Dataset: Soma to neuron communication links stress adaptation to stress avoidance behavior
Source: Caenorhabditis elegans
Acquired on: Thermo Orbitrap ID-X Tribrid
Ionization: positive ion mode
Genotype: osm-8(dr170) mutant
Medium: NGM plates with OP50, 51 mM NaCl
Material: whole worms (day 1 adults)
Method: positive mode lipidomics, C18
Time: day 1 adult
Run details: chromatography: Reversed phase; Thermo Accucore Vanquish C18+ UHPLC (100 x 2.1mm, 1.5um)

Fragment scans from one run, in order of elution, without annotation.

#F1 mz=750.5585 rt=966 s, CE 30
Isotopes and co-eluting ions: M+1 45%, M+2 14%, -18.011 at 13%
89.1147:4 88.1119:100

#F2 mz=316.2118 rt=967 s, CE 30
316.2072:77 176.8764:61 111.0436:100 88.1124:61

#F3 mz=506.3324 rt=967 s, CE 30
342.8608:29 206.1619:33 148.8285:32 101.0588:38 99.0438:32 88.1120:100 59.0603:32

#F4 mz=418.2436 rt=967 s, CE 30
88.1121:100 79.8853:38 77.0108:42 59.0602:50

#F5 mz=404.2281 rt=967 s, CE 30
368.8994:40 332.7886:42 160.1639:36 99.0438:37 88.1120:100 59.0602:39

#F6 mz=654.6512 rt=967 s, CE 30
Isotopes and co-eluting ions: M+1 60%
282.2796:100 193.2590:87 101.2720:87 93.7818:96

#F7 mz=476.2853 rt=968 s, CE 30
193.1703:39 128.0809:34 112.0132:34 88.1119:100 59.0603:88

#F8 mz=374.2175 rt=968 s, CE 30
247.8141:30 88.1120:100 74.0958:35 57.9232:25 54.0454:35

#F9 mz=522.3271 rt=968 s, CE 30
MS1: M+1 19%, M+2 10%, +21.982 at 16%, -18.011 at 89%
447.5498:74 371.2939:61 347.6991:75 102.1276:68 88.1119:100 83.9184:78 59.0605:82

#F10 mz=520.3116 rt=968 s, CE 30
299.4891:43 232.4447:45 102.1278:69 88.1122:100 62.2160:52 60.4285:44 59.0604:51

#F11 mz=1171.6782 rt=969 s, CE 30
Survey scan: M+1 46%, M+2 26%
696.3841:55 614.3044:100 613.3035:85 263.8777:35 162.1116:39 159.1212:45 133.0648:56

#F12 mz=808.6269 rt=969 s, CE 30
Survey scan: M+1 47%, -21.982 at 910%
808.6265:100 487.7639:1 470.3035:1 232.0747:1 184.0733:2 89.9598:1

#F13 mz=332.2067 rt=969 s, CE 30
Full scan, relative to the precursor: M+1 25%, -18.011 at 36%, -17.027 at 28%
171.1087:37 169.0848:39 118.7439:46 92.7423:39 88.1120:100 82.6672:41 54.8047:42

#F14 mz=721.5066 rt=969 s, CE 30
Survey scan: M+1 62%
580.5557:100 579.5679:98 344.0586:74 288.2025:56 235.0727:80 200.1457:66 129.8831:64 95.0200:69

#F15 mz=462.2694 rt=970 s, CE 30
301.3591:26 203.0514:27 196.8327:29 182.9839:29 102.1280:68 88.1119:100 59.0605:39

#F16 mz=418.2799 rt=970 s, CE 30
400.8722:32 374.9656:38 88.1119:100 59.0604:46

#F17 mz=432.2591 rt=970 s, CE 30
159.0643:21 140.6683:14 111.8837:12 88.7571:14 88.1118:100 84.6263:14

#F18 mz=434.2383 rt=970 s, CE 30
331.2946:32 257.9082:35 225.1823:30 187.0910:31 88.1119:100 74.0965:61

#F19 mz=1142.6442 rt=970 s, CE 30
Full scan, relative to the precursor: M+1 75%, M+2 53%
695.3788:16 617.6076:14 613.3033:20 531.2359:13 353.9273:11 179.8471:11 119.0852:100

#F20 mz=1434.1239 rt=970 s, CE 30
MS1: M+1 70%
950.0673:16 852.3793:16 577.5569:100 574.7681:15 393.2950:18 326.2777:25 325.2741:87

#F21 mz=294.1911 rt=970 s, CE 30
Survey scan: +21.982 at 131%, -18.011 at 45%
230.1148:100 221.4686:90 196.6329:79 87.6291:73 52.1478:77

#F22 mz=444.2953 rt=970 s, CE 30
378.9396:38 246.2132:33 200.8696:38 102.1276:34 88.1122:100 59.0604:56

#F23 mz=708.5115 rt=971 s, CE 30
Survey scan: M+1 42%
663.4491:33 608.3950:6 607.3926:79 552.3389:10 551.3279:100 496.2691:12 495.2654:92 439.2046:13 368.9280:7 205.2426:6 88.1123:7

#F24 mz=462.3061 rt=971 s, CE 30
261.7794:26 102.1279:76 88.1121:100 64.0616:30 59.0602:46

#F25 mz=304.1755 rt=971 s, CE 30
213.9884:100 66.6818:87 53.4210:88

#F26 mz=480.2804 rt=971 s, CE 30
289.9939:34 288.1219:34 170.1723:27 88.1122:100 59.0603:43

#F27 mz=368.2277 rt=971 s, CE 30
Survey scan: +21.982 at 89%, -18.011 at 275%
88.1119:100 64.0810:77

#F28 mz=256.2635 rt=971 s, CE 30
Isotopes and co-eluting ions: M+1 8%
256.2632:100 111.0443:14 98.6570:16 89.0594:14 51.4724:13

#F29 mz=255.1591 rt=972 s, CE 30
195.1387:77 111.0443:100 100.9590:80 82.9834:78

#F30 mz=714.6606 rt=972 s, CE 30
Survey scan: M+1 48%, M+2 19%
665.8675:39 250.2531:100 207.6720:38 108.4525:37 91.7024:35 86.3982:35 80.5908:35 80.2048:35 76.5125:35 75.2424:35
